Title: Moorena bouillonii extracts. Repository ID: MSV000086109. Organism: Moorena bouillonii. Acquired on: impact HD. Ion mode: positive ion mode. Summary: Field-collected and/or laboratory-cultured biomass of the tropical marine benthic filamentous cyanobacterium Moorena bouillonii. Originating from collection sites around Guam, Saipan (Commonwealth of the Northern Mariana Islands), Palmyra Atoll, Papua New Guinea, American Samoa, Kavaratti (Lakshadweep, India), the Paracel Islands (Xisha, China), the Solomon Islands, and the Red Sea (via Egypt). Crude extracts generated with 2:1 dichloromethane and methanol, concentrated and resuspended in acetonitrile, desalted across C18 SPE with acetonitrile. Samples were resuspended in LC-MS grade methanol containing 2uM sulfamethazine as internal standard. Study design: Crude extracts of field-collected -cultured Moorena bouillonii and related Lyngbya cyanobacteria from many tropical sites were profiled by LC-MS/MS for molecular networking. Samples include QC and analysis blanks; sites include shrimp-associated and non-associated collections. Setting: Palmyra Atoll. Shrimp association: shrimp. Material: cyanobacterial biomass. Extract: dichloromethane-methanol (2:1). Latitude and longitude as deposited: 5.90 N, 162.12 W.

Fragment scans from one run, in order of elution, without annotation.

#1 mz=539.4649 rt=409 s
83.0547   8%; 95.0558   11%; 97.0718   8%; 109.0734   8%; 121.0745   11%; 135.0923   10%; 156.1160   12%; 211.1881   12%; 219.1932   10%; 237.2055   17%; 283.2146   9%; 285.2297   100%; 286.2346   17%; 311.2470   95%; 312.2508   26%; 313.2596   17%; 521.4575   25%; 522.4582   9%

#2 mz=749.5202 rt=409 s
237.2063   1%; 311.2463   3%; 312.2497   1%; 473.3064   1%; 495.2893   27%; 496.2926   7%; 497.2953   1%; 749.5199   100%

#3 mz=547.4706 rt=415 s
81.0378   23%; 83.0532   12%; 93.0379   9%; 95.0551   21%; 97.0714   19%; 107.0564   18%; 109.0732   19%; 111.0880   9%; 121.0745   27%; 135.0910   28%; 137.1085   17%; 149.1094   24%; 163.1259   8%; 219.1915   11%; 237.2044   23%; 494.0012   10%; 545.4045   9%; 547.4702   100%

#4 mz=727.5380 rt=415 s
237.2057   7%; 311.2470   100%; 312.2498   23%; 547.4703   24%; 548.4752   8%; 724.5095   4%

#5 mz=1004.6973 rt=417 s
210.1308   8%; 262.1261   5%; 362.1853   4%; 411.2804   2%; 489.2901   4%; 490.2983   2%; 495.3157   1%; 616.3959   7%; 617.3997   2%; 619.2905   2%; 650.4362   1%; 651.4462   1%; 749.5392   1%; 750.4998   2%; 837.4769   2%; 838.4821   1%; 877.5991   1%; 1004.6974   100%

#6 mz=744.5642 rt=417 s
137.1088   3%; 219.1939   3%; 237.2062   12%; 311.2474   100%; 312.2517   13%; 313.2536   3%; 473.3025   6%; 495.2903   75%; 496.2911   6%; 547.4725   21%; 548.4757   9%; 741.5493   4%

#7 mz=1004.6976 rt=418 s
210.1323   6%; 211.1338   1%; 262.1284   6%; 263.1291   2%; 362.1880   3%; 411.2829   2%; 474.2934   1%; 489.2882   3%; 490.2922   1%; 616.3924   8%; 617.3986   3%; 619.2926   1%; 650.4385   1%; 750.4957   1%; 837.4794   2%; 838.4919   1%; 877.5961   1%; 1004.6978   100%

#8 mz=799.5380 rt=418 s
156.1149   4%; 210.1334   6%; 313.2635   6%; 314.2650   1%; 496.2897   2%; 497.3043   17%; 498.3069   4%; 543.2903   7%; 544.2933   3%; 605.3967   2%; 633.4551   2%; 795.5581   3%; 796.5567   4%; 797.5404   2%; 799.5369   100%

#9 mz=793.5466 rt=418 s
91.0089   2%; 210.1317   3%; 311.2463   3%; 312.2520   2%; 313.2626   3%; 495.2890   58%; 496.2950   17%; 497.2923   2%; 793.5479   100%

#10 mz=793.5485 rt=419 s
311.2474   5%; 313.2638   2%; 495.2894   72%; 496.2930   20%; 497.3005   3%; 793.5479   100%

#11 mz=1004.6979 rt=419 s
210.1306   5%; 211.1317   2%; 262.1277   8%; 263.1321   1%; 362.1879   3%; 411.2793   2%; 489.2898   4%; 490.2964   1%; 495.3066   1%; 616.3945   7%; 617.3942   3%; 650.4394   1%; 750.4942   1%; 837.4822   2%; 838.4825   1%; 877.5961   1%; 1002.7101   2%; 1004.6984   100%

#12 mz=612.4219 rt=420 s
81.0368   6%; 84.9964   28%; 95.0565   6%; 100.0830   35%; 109.0730   8%; 156.1159   21%; 157.0639   23%; 185.0612   40%; 210.1320   80%; 211.1329   10%; 237.2048   9%; 284.1711   11%; 311.2463   60%; 312.1699   100%; 312.2497   15%; 313.1729   21%; 314.1743   5%; 609.4255   10%

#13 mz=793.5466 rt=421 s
311.2472   5%; 495.2896   62%; 496.2925   17%; 497.2992   3%; 793.5477   100%

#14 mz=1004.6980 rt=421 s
210.1314   9%; 211.1353   2%; 262.1266   6%; 362.1852   5%; 411.2809   3%; 474.2884   1%; 489.2914   3%; 490.3026   1%; 616.3947   10%; 617.4023   3%; 619.2905   1%; 650.4286   1%; 736.4337   1%; 750.4922   2%; 837.4764   3%; 1001.5936   1%; 1002.7117   2%; 1004.6971   100%

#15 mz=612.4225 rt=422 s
84.9970   25%; 95.0557   6%; 97.0694   9%; 100.0823   39%; 107.0584   8%; 121.0750   6%; 149.1113   7%; 156.1151   39%; 157.0640   23%; 185.0606   40%; 210.1310   73%; 211.1323   7%; 219.1951   8%; 284.1708   8%; 311.2475   100%; 312.1696   96%; 312.2490   35%; 313.1730   12%

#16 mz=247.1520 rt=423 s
107.0319   8%; 108.0343   3%; 124.0603   100%; 125.0631   3%; 136.0584   3%; 148.0636   29%; 165.0899   13%; 189.0919   6%

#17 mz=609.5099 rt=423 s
84.9967   19%; 100.0828   28%; 109.0719   8%; 121.0741   5%; 123.0905   7%; 124.0949   5%; 125.0713   5%; 156.1154   32%; 157.0645   24%; 185.0600   26%; 210.1310   58%; 211.1370   6%; 237.2034   13%; 284.1729   9%; 311.2467   100%; 312.1703   62%; 312.2490   22%; 607.2879   6%

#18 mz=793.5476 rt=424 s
311.2489   4%; 495.2899   66%; 496.2927   19%; 497.2954   3%; 793.5471   100%

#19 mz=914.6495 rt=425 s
156.1154   3%; 210.1308   11%; 211.1339   2%; 262.1257   6%; 263.1294   2%; 321.2284   2%; 352.1671   2%; 362.1860   3%; 479.2682   3%; 489.2915   3%; 560.3912   1%; 616.3912   9%; 617.3965   3%; 632.3948   2%; 660.4387   2%; 751.5355   2%; 912.6335   2%; 914.6493   100%

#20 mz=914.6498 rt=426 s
100.0815   2%; 156.1159   2%; 210.1319   14%; 211.1339   2%; 262.1284   7%; 321.2256   2%; 352.1654   3%; 362.1833   5%; 479.2719   4%; 489.2914   5%; 616.3962   9%; 617.3931   2%; 632.3920   2%; 751.5406   2%; 759.5165   2%; 787.5518   2%; 793.5455   2%; 914.6512   100%

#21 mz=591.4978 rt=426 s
81.0381   12%; 83.0549   5%; 95.0547   10%; 97.0710   6%; 109.0737   6%; 121.0753   6%; 123.0897   12%; 149.1088   8%; 156.1152   9%; 210.1306   100%; 211.1307   14%; 311.2484   8%; 313.2667   7%; 339.2428   8%; 533.2607   7%; 589.2415   13%; 589.4014   8%; 591.4968   50%

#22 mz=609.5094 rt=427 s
81.0379   7%; 84.9968   19%; 95.0547   12%; 100.0837   28%; 109.0725   7%; 121.0736   8%; 123.0909   10%; 156.1160   15%; 157.0622   10%; 185.0603   38%; 210.1316   57%; 237.2064   7%; 284.1720   9%; 311.2461   100%; 312.1703   69%; 312.2489   26%; 313.1746   8%; 383.2455   11%

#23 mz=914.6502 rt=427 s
156.1170   2%; 210.1304   18%; 211.1346   3%; 262.1275   8%; 321.2315   3%; 352.1649   2%; 362.1828   5%; 479.2676   4%; 489.2906   6%; 490.2921   2%; 505.3080   2%; 616.3956   8%; 617.4001   3%; 632.3958   2%; 660.4522   2%; 749.5242   2%; 751.5290   2%; 914.6495   100%

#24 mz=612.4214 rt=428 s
84.9962   27%; 100.0823   30%; 156.1154   41%; 157.0636   16%; 158.0665   6%; 185.0615   43%; 189.1456   6%; 210.1316   78%; 211.1353   19%; 284.1742   7%; 311.2471   76%; 312.1687   100%; 312.2491   24%; 313.1751   16%; 313.2607   6%; 383.2513   10%; 609.4462   12%; 610.4552   8%

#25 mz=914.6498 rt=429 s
210.1310   15%; 211.1350   3%; 225.0588   2%; 262.1291   6%; 263.1310   2%; 362.1849   2%; 479.2694   4%; 489.2878   4%; 490.2936   2%; 616.3993   7%; 617.3964   3%; 632.3887   2%; 660.4449   2%; 749.5342   2%; 751.5324   2%; 787.5438   1%; 788.5518   1%; 914.6489   100%

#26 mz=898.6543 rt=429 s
100.0822   2%; 182.1331   1%; 210.1309   8%; 211.1348   3%; 265.2493   1%; 298.1552   1%; 383.2810   9%; 384.2833   1%; 405.2667   1%; 516.3666   2%; 616.3890   1%; 632.3900   4%; 633.3841   1%; 644.3728   1%; 644.4237   7%; 645.4308   2%; 646.4360   1%; 898.6548   100%

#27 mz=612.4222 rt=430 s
84.9968   25%; 100.0831   23%; 119.0575   7%; 135.0932   8%; 156.1162   31%; 157.0632   20%; 185.0605   43%; 210.1317   72%; 211.1351   16%; 284.1726   11%; 311.2461   59%; 312.1687   100%; 312.2482   20%; 313.1728   18%; 383.2483   11%; 384.2538   9%; 609.4471   14%; 610.4512   13%

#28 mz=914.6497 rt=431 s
156.1139   4%; 210.1297   20%; 211.1322   2%; 262.1274   6%; 263.1276   1%; 321.2313   3%; 352.1608   4%; 362.1870   2%; 405.2547   2%; 474.2829   1%; 479.2715   3%; 489.2880   3%; 616.3934   7%; 617.4011   2%; 632.4074   1%; 749.5245   2%; 751.5410   3%; 914.6498   100%

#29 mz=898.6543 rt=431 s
100.0833   2%; 156.1147   1%; 182.1329   2%; 210.1306   11%; 299.0485   1%; 355.0640   1%; 357.0633   1%; 383.2835   8%; 384.2853   2%; 429.0922   1%; 516.3620   2%; 616.3934   2%; 632.3903   4%; 633.3868   2%; 644.4298   5%; 645.4276   2%; 763.5340   2%; 898.6551   100%

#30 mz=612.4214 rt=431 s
84.9969   30%; 95.0560   5%; 100.0827   25%; 103.0111   6%; 121.0752   5%; 156.1154   28%; 157.0640   25%; 175.0721   5%; 185.0602   44%; 186.0622   5%; 210.1310   93%; 211.1359   17%; 284.1723   17%; 301.2359   5%; 311.2503   9%; 312.1696   100%; 313.1721   17%; 609.4482   9%

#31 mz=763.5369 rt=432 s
121.0756   1%; 156.1152   2%; 185.0218   1%; 210.1317   4%; 285.2328   1%; 311.2511   3%; 312.2507   2%; 313.2653   2%; 325.2643   1%; 495.2903   14%; 496.2916   4%; 509.3044   14%; 510.3073   3%; 511.3120   1%; 523.4664   1%; 760.5651   1%; 761.5680   1%; 763.5374   100%

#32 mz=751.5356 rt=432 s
156.1160   1%; 210.1304   1%; 237.2056   1%; 243.0714   1%; 311.2487   2%; 312.2542   1%; 313.2640   2%; 314.2795   1%; 473.3073   1%; 495.2894   15%; 496.2942   4%; 497.3037   7%; 498.3079   1%; 748.5524   1%; 749.5193   9%; 751.5366   100%

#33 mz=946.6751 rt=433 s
210.1322   13%; 211.1346   3%; 262.1273   5%; 312.1690   1%; 313.1732   1%; 362.1873   2%; 363.1872   1%; 489.2899   4%; 616.3970   6%; 617.3964   2%; 666.1912   1%; 781.5405   2%; 819.5609   1%; 942.6817   3%; 943.6922   4%; 944.6704   1%; 946.6768   100%

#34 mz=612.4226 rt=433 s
84.9964   25%; 100.0830   28%; 101.0854   4%; 103.0106   5%; 133.0803   4%; 145.0791   4%; 156.1158   27%; 157.0650   32%; 157.1193   7%; 185.0606   38%; 186.0637   8%; 210.1309   98%; 211.1328   14%; 253.0901   4%; 284.1732   16%; 312.1689   100%; 313.1723   19%; 609.4356   6%

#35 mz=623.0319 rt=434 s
289.9317   6%; 290.9150   5%; 291.9264   4%; 331.9437   11%; 351.9511   9%; 353.9449   5%; 373.9576   5%; 393.9637   21%; 413.9699   15%; 415.9664   15%; 455.9821   20%; 457.9789   6%; 475.9895   20%; 477.9850   37%; 540.0036   88%; 541.0073   10%; 558.0151   31%; 623.0318   100%

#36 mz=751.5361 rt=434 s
127.0120   1%; 185.0218   1%; 210.1316   1%; 311.2478   2%; 312.2538   1%; 313.2635   1%; 473.3091   1%; 495.2904   14%; 496.2939   4%; 497.3058   9%; 498.3078   3%; 749.5248   1%; 751.5360   100%

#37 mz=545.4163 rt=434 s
191.0848   100%; 192.0887   12%; 223.1147   4%; 545.4139   14%

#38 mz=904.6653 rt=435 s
210.1304   14%; 262.1280   6%; 362.1864   3%; 474.2858   2%; 489.2908   4%; 490.2917   2%; 550.4053   1%; 602.4393   1%; 616.3984   4%; 617.3921   1%; 625.2667   1%; 633.3881   1%; 751.5187   1%; 777.5650   2%; 778.5704   1%; 901.6729   1%; 902.6486   2%; 904.6650   100%

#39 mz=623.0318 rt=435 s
125.9653   4%; 269.9240   4%; 289.9314   6%; 290.9145   4%; 331.9435   10%; 351.9515   8%; 393.9630   20%; 395.9597   4%; 413.9705   11%; 415.9655   13%; 455.9821   17%; 457.9790   5%; 475.9898   20%; 477.9856   34%; 540.0043   87%; 541.0068   9%; 558.0145   27%; 623.0314   100%

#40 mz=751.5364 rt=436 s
237.2048   1%; 239.2205   1%; 311.2463   2%; 313.2625   1%; 473.3055   1%; 475.3210   1%; 495.2899   16%; 496.2920   4%; 497.3054   9%; 498.3084   2%; 751.5358   100%

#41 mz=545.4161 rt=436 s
191.0848   100%; 192.0879   12%; 223.1133   3%; 267.1062   4%; 545.4157   11%

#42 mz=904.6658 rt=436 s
210.1317   20%; 211.1327   2%; 262.1250   6%; 263.1276   2%; 362.1827   3%; 489.2889   3%; 490.2961   2%; 538.2487   2%; 550.4042   1%; 602.4369   2%; 616.3987   5%; 625.2606   3%; 650.4637   3%; 751.5375   4%; 777.5674   2%; 901.6689   2%; 902.6418   3%; 904.6633   100%

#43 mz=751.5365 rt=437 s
237.2078   1%; 311.2462   2%; 313.2615   1%; 473.3046   1%; 495.2894   18%; 496.2928   5%; 497.3047   11%; 498.3084   2%; 751.5361   100%

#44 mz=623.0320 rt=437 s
289.9297   5%; 331.9443   9%; 351.9524   6%; 353.9458   4%; 373.9552   4%; 393.9636   18%; 395.9602   4%; 413.9699   12%; 415.9670   11%; 455.9836   16%; 457.9783   6%; 475.9890   19%; 477.9852   32%; 540.0038   87%; 541.0076   10%; 558.0144   28%; 623.0313   100%

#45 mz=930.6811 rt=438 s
210.1310   6%; 211.1338   1%; 262.1265   6%; 337.2644   1%; 362.1842   3%; 363.1752   1%; 489.2938   3%; 490.2918   1%; 576.4200   1%; 616.3932   7%; 617.3991   1%; 676.4735   2%; 677.4832   1%; 763.5351   1%; 803.5796   1%; 927.7115   1%; 928.6994   3%; 930.6809   100%

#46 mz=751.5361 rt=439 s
91.0079   1%; 185.0223   1%; 237.2058   1%; 239.2201   1%; 311.2458   2%; 312.2502   1%; 313.2601   1%; 473.3081   1%; 495.2895   18%; 496.2936   5%; 497.3050   10%; 498.3096   3%; 499.3132   1%; 751.5354   100%

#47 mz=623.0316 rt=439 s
287.9345   4%; 289.9320   5%; 290.9152   4%; 331.9430   10%; 351.9504   7%; 353.9466   4%; 393.9643   18%; 413.9700   12%; 415.9654   10%; 455.9822   16%; 457.9777   4%; 475.9906   16%; 477.9854   33%; 478.9854   4%; 540.0045   79%; 541.0069   9%; 558.0153   26%; 623.0316   100%

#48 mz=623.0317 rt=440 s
269.9230   5%; 289.9305   6%; 290.9165   4%; 291.9261   4%; 331.9438   12%; 351.9520   9%; 393.9631   22%; 395.9583   5%; 413.9702   15%; 415.9663   14%; 455.9821   17%; 457.9792   6%; 475.9895   23%; 477.9853   39%; 540.0037   94%; 541.0059   11%; 558.0145   31%; 623.0319   100%

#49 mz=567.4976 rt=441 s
95.0551   11%; 97.0711   5%; 109.0733   8%; 121.0746   7%; 123.0910   9%; 135.0915   10%; 137.1080   6%; 163.1263   5%; 219.1928   10%; 237.2050   11%; 239.2217   11%; 257.2353   9%; 311.2466   100%; 312.2491   21%; 313.2628   79%; 314.2655   22%; 549.4877   21%; 550.4868   10%

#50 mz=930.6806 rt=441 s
156.1204   1%; 210.1303   10%; 262.1275   5%; 263.1302   2%; 362.1871   3%; 363.1896   1%; 421.2899   1%; 489.2913   4%; 490.3032   1%; 576.4271   2%; 616.3905   8%; 617.3925   3%; 634.4036   2%; 676.4696   2%; 751.5345   2%; 803.5763   1%; 928.6842   4%; 930.6804   100%

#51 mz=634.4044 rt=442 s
124.9949   3%; 156.1158   5%; 210.1304   16%; 211.1348   3%; 225.0567   37%; 226.0587   4%; 232.1161   7%; 233.1176   2%; 250.1282   2%; 312.1675   3%; 352.1643   47%; 353.1681   7%; 365.1966   2%; 479.2700   30%; 480.2731   9%; 481.2797   2%; 631.5082   2%; 634.4035   100%

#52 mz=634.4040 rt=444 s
124.9953   3%; 156.1168   4%; 210.1310   19%; 211.1352   2%; 225.0573   46%; 226.0590   5%; 232.1147   9%; 250.1274   4%; 352.1631   40%; 353.1693   6%; 383.2449   2%; 411.2490   2%; 479.2709   25%; 480.2731   8%; 631.4857   5%; 632.3900   2%; 634.4055   100%

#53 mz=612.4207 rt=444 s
84.9965   24%; 100.0825   34%; 133.0780   4%; 156.1159   19%; 157.0630   24%; 185.0606   30%; 210.1310   100%; 211.1327   13%; 223.0451   4%; 228.1428   9%; 255.2150   4%; 284.1769   6%; 312.1693   67%; 313.1747   14%; 335.1733   14%; 383.2471   20%; 384.2510   8%; 609.4738   5%

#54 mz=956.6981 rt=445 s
210.1311   4%; 262.1276   4%; 362.1880   3%; 363.2769   1%; 474.2966   1%; 489.2884   4%; 602.4377   2%; 616.3961   6%; 617.3899   2%; 829.5886   2%; 956.6970   100%

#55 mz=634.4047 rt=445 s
124.9946   4%; 156.1157   5%; 210.1311   20%; 211.1347   3%; 225.0571   51%; 226.0591   5%; 232.1146   10%; 250.1281   2%; 351.2147   2%; 352.1642   50%; 353.1678   11%; 354.1745   2%; 383.2507   7%; 479.2686   25%; 480.2747   5%; 631.4371   2%; 631.4929   2%; 634.4036   100%

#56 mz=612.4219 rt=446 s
84.9968   17%; 100.0824   18%; 101.0850   5%; 156.1143   20%; 157.0628   23%; 185.0598   35%; 210.1321   100%; 211.1349   6%; 228.1466   5%; 284.1737   8%; 301.2380   7%; 312.1697   90%; 313.1694   19%; 314.1733   5%; 335.1723   6%; 383.2482   44%; 384.2522   7%; 385.2589   5%

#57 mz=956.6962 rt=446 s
210.1324   5%; 262.1275   5%; 362.1867   4%; 363.1897   2%; 363.2777   2%; 474.2896   2%; 489.2931   3%; 560.3723   2%; 616.3931   7%; 617.3983   3%; 956.6970   100%

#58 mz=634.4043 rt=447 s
124.9944   5%; 156.1158   5%; 210.1321   23%; 211.1324   4%; 225.0559   63%; 226.0616   6%; 232.1147   8%; 352.1646   52%; 353.1666   11%; 359.2461   2%; 383.2469   17%; 384.2524   2%; 411.2434   4%; 479.2701   28%; 480.2709   11%; 631.4796   3%; 632.4951   2%; 634.4036   100%

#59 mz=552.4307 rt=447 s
107.0565   17%; 119.0596   33%; 121.0737   18%; 123.0907   16%; 133.0762   23%; 145.0772   24%; 147.0934   18%; 159.0945   28%; 171.0961   24%; 175.1275   19%; 197.1119   21%; 199.1286   16%; 209.1140   24%; 211.1301   19%; 223.1279   16%; 225.1481   19%; 460.3647   36%; 550.6273   100%

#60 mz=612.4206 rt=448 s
84.9969   21%; 100.0830   22%; 156.1150   20%; 157.0632   21%; 185.0612   26%; 210.1306   100%; 211.1339   15%; 228.1451   6%; 257.1774   5%; 284.1738   5%; 312.1696   71%; 313.1729   13%; 335.1729   11%; 362.1899   5%; 383.2478   60%; 384.2469   15%; 484.3827   6%; 609.4214   6%
